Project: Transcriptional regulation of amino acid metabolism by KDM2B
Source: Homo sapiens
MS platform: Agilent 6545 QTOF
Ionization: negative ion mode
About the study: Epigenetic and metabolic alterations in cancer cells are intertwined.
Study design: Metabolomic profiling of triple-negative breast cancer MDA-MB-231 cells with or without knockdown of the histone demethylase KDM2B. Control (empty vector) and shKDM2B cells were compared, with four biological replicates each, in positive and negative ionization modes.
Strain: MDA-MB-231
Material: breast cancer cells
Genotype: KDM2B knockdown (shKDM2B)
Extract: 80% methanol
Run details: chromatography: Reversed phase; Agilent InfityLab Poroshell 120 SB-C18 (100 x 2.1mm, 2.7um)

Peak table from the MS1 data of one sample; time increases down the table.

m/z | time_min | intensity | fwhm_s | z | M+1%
336.9936 | 8.98 | 3.9e4 | 38 | - | -
256.1551 | 8.99 | 6.1e4 | 5 | - | -
274.1123 | 8.99 | 2.0e5 | 4 | - | -
287.1505 | 9.00 | 4.6e4 | 3 | 1 | 17
137.0232 | 9.01 | 2.5e5 | 6 | - | -
227.0920 | 9.01 | 1.3e5 | 2 | 1 | 14
188.9970 | 9.02 | 4.5e4 | 19 | - | -
479.1970 | 9.03 | 1.1e5 | 5 | 1 | 28
287.1136 | 9.03 | 4.3e4 | 16 | - | -
98.9476 | 9.03 | 4.0e4 | 4 | - | -
372.1563 | 9.03 | 3.7e4 | 13 | - | -
127.0751 | 9.05 | 6.4e4 | 4 | - | -
231.0499 | 9.05 | 8.8e4 | 82 | - | -
967.4692 | 9.05 | 3.8e4 | 4 | 2 | 75
238.9946 | 9.06 | 3.8e4 | 31 | - | -
206.0325 | 9.06 | 3.8e4 | 117 | - | -
379.0972 | 9.07 | 1.6e5 | 4 | 1 | 18
534.2929 | 9.07 | 9.2e4 | 4 | 1 | 28
427.2925 | 9.07 | 4.3e4 | 4 | 1 | 16
660.3045 | 9.08 | 7.7e4 | 4 | 1 | 37
315.1446 | 9.09 | 9.6e4 | 8 | - | -
191.0340 | 9.09 | 5.1e4 | 11 | - | -
99.0073 | 9.09 | 3.8e4 | 4 | - | -
697.3441 | 9.09 | 1.1e5 | 4 | 2 | 60
245.1031 | 9.09 | 6.6e4 | 23 | - | -
237.0351 | 9.09 | 6.0e4 | 98 | - | -
336.9936 | 9.09 | 4.2e4 | 4 | - | -
526.7215 | 9.09 | 3.9e4 | 5 | 2 | 58
712.3119 | 9.10 | 1.3e5 | 4 | 2 | 73
142.9895 | 9.10 | 4.4e4 | 11 | - | -
573.1166 | 9.11 | 1.4e5 | 4 | 1 | 28
616.2417 | 9.12 | 9.3e4 | 6 | 2 | 62
190.0375 | 9.12 | 4.0e4 | 5 | - | -
649.3065 | 9.13 | 3.6e4 | 4 | 2 | 55
378.2166 | 9.15 | 4.8e4 | 4 | - | -
343.1402 | 9.15 | 3.8e4 | 19 | - | -
478.2433 | 9.16 | 9.1e4 | 5 | 1 | 23
173.0447 | 9.16 | 8.7e4 | 8 | - | -
190.0181 | 9.16 | 4.0e4 | 8 | - | -
231.0869 | 9.17 | 1.1e5 | 5 | - | -
1078.0462 | 9.18 | 1.4e5 | 4 | 2 | 110
189.0179 | 9.18 | 4.6e4 | 4 | - | -
247.0006 | 9.19 | 2.2e5 | 84 | - | -
934.1467 | 9.19 | 9.3e4 | 4 | 3 | 140
289.1291 | 9.19 | 6.3e4 | 6 | - | -
710.3211 | 9.19 | 6.1e4 | 4 | 1 | 42
190.0375 | 9.19 | 3.7e4 | 4 | - | -
143.0701 | 9.22 | 4.7e4 | 10 | - | -
100.0753 | 9.23 | 5.8e4 | 5 | - | -
99.0073 | 9.23 | 4.1e4 | 7 | - | -
192.0480 | 9.24 | 7.0e4 | 4 | - | -
514.1580 | 9.24 | 4.9e4 | 5 | - | -
313.0316 | 9.24 | 3.7e4 | 70 | - | -
438.1344 | 9.25 | 3.9e4 | 5 | 1 | 25
795.8184 | 9.25 | 3.8e4 | 5 | - | -
173.0809 | 9.25 | 1.5e5 | 4 | - | -
256.1550 | 9.25 | 5.2e4 | 6 | - | -
624.7555 | 9.25 | 4.6e4 | 5 | 2 | 60
313.0119 | 9.25 | 3.6e4 | 7 | - | -
259.1183 | 9.26 | 5.5e4 | 14 | - | -
171.1018 | 9.27 | 3.8e4 | 12 | - | -
779.4322 | 9.28 | 9.6e4 | 5 | 1 | 45
379.5879 | 9.28 | 5.3e4 | 5 | - | -
518.2991 | 9.28 | 4.6e4 | 4 | 1 | 38
795.3178 | 9.28 | 3.9e4 | 6 | 1 | 37
443.1971 | 9.30 | 8.7e4 | 4 | 1 | 24
351.0085 | 9.30 | 8.1e4 | 32 | - | -
297.0364 | 9.30 | 3.9e4 | 70 | - | -
307.0410 | 9.31 | 3.0e5 | 92 | - | -
513.1557 | 9.37 | 2.5e5 | 6 | 1 | 24
258.1713 | 9.38 | 7.0e4 | 5 | - | -
754.8518 | 9.39 | 1.2e5 | 4 | 2 | 62
286.9960 | 9.39 | 9.3e4 | 113 | - | -
243.1234 | 9.39 | 8.6e4 | 8 | - | -
419.0894 | 9.39 | 7.0e4 | 7 | 1 | 18
375.0998 | 9.39 | 6.7e4 | 5 | - | -
345.0857 | 9.39 | 6.7e4 | 4 | - | -
98.9476 | 9.39 | 3.9e4 | 18 | - | -
202.0375 | 9.40 | 7.1e4 | 108 | - | -
273.1250 | 9.40 | 5.5e4 | 4 | - | -
703.2106 | 9.40 | 5.3e4 | 4 | 1 | 30
176.9971 | 9.41 | 1.4e5 | 154 | - | -
400.1641 | 9.41 | 8.9e4 | 4 | - | -
276.9918 | 9.42 | 3.1e5 | 149 | - | -
521.2611 | 9.42 | 1.4e5 | 4 | 1 | 29
479.1602 | 9.42 | 1.1e5 | 5 | 1 | 22
447.2616 | 9.42 | 7.9e4 | 4 | 1 | 26
190.0183 | 9.42 | 3.7e4 | 13 | - | -
206.9881 | 9.43 | 7.1e4 | 102 | - | -
356.2549 | 9.43 | 5.4e4 | 5 | 1 | 21
191.0338 | 9.43 | 5.1e4 | 3 | - | -
244.1551 | 9.43 | 3.6e4 | 4 | - | -
231.0499 | 9.44 | 1.2e5 | 38 | - | -
493.2673 | 9.44 | 1.2e5 | 4 | 1 | 26
186.9977 | 9.44 | 5.4e4 | 76 | - | -
157.0497 | 9.44 | 4.6e4 | 113 | - | -
273.1346 | 9.44 | 4.1e4 | 6 | - | -
228.9898 | 9.45 | 1.4e5 | 103 | - | -
331.0226 | 9.45 | 6.5e4 | 164 | - | -
398.1728 | 9.45 | 4.9e4 | 4 | - | -
179.0342 | 9.45 | 4.8e4 | 11 | - | -
189.0180 | 9.45 | 4.6e4 | 6 | - | -
200.1285 | 9.46 | 1.5e5 | 6 | - | -
1051.5279 | 9.46 | 1.3e5 | 5 | 2 | 125
315.1446 | 9.46 | 7.3e4 | 6 | - | -
406.1979 | 9.46 | 6.7e4 | 5 | 1 | 22
627.2478 | 9.48 | 4.7e4 | 5 | 2 | 60
283.0210 | 9.52 | 6.1e4 | 85 | - | -
343.0893 | 9.53 | 3.5e5 | 5 | 1 | 16
375.0999 | 9.53 | 1.3e5 | 6 | 1 | 25
412.1878 | 9.53 | 7.7e4 | 5 | - | -
317.0063 | 9.53 | 7.4e4 | 212 | - | -
188.9970 | 9.53 | 4.1e4 | 9 | - | -
387.0783 | 9.54 | 1.7e5 | 5 | 1 | 17
659.2236 | 9.54 | 7.0e4 | 4 | 1 | 40
703.2110 | 9.54 | 6.5e4 | 5 | 1 | 45
273.1250 | 9.55 | 6.6e4 | 4 | - | -
373.0841 | 9.56 | 2.0e5 | 5 | 1 | 20
293.0065 | 9.56 | 7.4e4 | 137 | - | -
269.0054 | 9.56 | 6.4e4 | 199 | - | -
419.0895 | 9.56 | 6.3e4 | 4 | - | -
98.9476 | 9.56 | 4.0e4 | 8 | - | -
379.0972 | 9.57 | 2.9e5 | 6 | 1 | 19
513.1556 | 9.57 | 1.8e5 | 5 | 1 | 27
209.0033 | 9.57 | 1.6e5 | 108 | - | -
557.2614 | 9.57 | 1.4e5 | 5 | 1 | 29
495.2293 | 9.57 | 1.3e5 | 4 | 1 | 28
258.1713 | 9.57 | 6.9e4 | 5 | - | -
99.0073 | 9.57 | 3.6e4 | 9 | - | -
435.0540 | 9.57 | 3.6e4 | 7 | - | -
1160.6052 | 9.58 | 5.0e4 | 5 | 2 | 151
271.1185 | 9.58 | 4.7e4 | 122 | - | -
771.9136 | 9.58 | 3.6e4 | 4 | 2 | 93
255.0261 | 9.61 | 1.4e5 | 117 | - | -
350.1183 | 9.62 | 4.8e4 | 3 | - | -
191.0340 | 9.63 | 5.8e4 | 4 | - | -
361.1504 | 9.64 | 5.8e4 | 5 | - | -
343.1398 | 9.64 | 3.9e4 | 6 | 1 | 26
189.1121 | 9.65 | 6.1e4 | 2 | - | -
317.1239 | 9.65 | 3.9e4 | 8 | - | -
738.3192 | 9.66 | 5.3e4 | 4 | 2 | 88
211.0967 | 9.67 | 4.9e4 | 4 | 1 | 15
866.3562 | 9.67 | 4.4e4 | 5 | 2 | 88
438.1343 | 9.68 | 8.0e4 | 4 | 1 | 22
257.1397 | 9.69 | 7.2e4 | 10 | 1 | 18
377.0436 | 9.69 | 3.8e4 | 55 | - | -
477.2725 | 9.70 | 2.2e5 | 4 | 1 | 25
144.9907 | 9.70 | 1.1e5 | 126 | - | -
294.9822 | 9.70 | 3.7e4 | 25 | - | -
241.0104 | 9.71 | 2.7e5 | 220 | - | -
243.1234 | 9.72 | 1.5e5 | 8 | - | -
594.3144 | 9.72 | 4.0e4 | 4 | 1 | 30
356.2555 | 9.72 | 1.1e5 | 4 | 1 | 18
642.8149 | 9.72 | 4.2e4 | 4 | 2 | 96
511.1330 | 9.74 | 1.3e5 | 4 | 1 | 22
875.4812 | 9.74 | 4.2e4 | 4 | 2 | 78
891.4644 | 9.75 | 1.2e5 | 4 | 2 | 86
641.3302 | 9.75 | 8.7e4 | 3 | 2 | 63
914.4679 | 9.75 | 5.2e4 | 4 | 2 | 97
405.0006 | 9.75 | 3.7e4 | 106 | - | -
333.0184 | 9.76 | 1.1e5 | 54 | - | -
376.2239 | 9.76 | 4.3e4 | 5 | 1 | 26
273.1345 | 9.76 | 4.2e4 | 17 | - | -
516.3042 | 9.76 | 4.0e4 | 4 | 1 | 33
563.7284 | 9.77 | 2.4e5 | 5 | 2 | 59
189.0179 | 9.78 | 4.4e4 | 15 | - | -
408.1243 | 9.79 | 6.1e4 | 4 | - | -
191.0339 | 9.79 | 5.9e4 | 9 | - | -
98.9476 | 9.80 | 3.6e4 | 8 | - | -
256.1550 | 9.81 | 9.0e4 | 4 | - | -
245.1395 | 9.82 | 3.9e4 | 4 | - | -
255.1141 | 9.83 | 1.9e5 | 3 | - | -
281.0054 | 9.83 | 4.4e4 | 42 | - | -
229.1077 | 9.84 | 4.7e4 | 17 | - | -
359.1347 | 9.85 | 4.1e4 | 4 | 1 | 25
403.1975 | 9.85 | 4.0e4 | 13 | 1 | 21
287.0322 | 9.86 | 8.0e4 | 5 | - | -
1004.9969 | 9.86 | 3.7e4 | 4 | 2 | 116
415.2347 | 9.88 | 4.5e4 | 4 | 1 | 23
231.1233 | 9.90 | 2.3e5 | 5 | - | -
213.1125 | 9.90 | 5.8e4 | 6 | 1 | 19
1033.4992 | 9.90 | 5.0e4 | 4 | 1 | 49
516.2458 | 9.90 | 4.3e4 | 4 | 2 | 74
145.0860 | 9.91 | 2.6e5 | 4 | - | -
534.2927 | 9.91 | 3.6e4 | 3 | 1 | 33
336.1926 | 9.92 | 8.2e4 | 5 | 1 | 21
281.0449 | 9.92 | 4.3e4 | 5 | - | -
766.4052 | 9.94 | 8.8e4 | 6 | 2 | 86
285.0004 | 9.94 | 4.4e4 | 4 | - | -
125.0958 | 9.95 | 7.3e4 | 7 | 1 | 10
334.9974 | 9.95 | 6.6e4 | 105 | - | -
361.1504 | 9.96 | 6.8e4 | 5 | 1 | 20
289.0115 | 9.97 | 7.0e4 | 179 | - | -
825.9200 | 9.99 | 8.5e4 | 4 | 2 | 87
379.1429 | 9.99 | 5.8e4 | 5 | 1 | 24
297.0363 | 10.01 | 4.2e4 | 46 | - | -
245.1388 | 10.02 | 4.7e4 | 4 | - | -
379.0031 | 10.02 | 3.6e4 | 26 | - | -
281.0054 | 10.03 | 5.1e4 | 9 | - | -
237.0766 | 10.04 | 2.1e5 | 5 | - | -
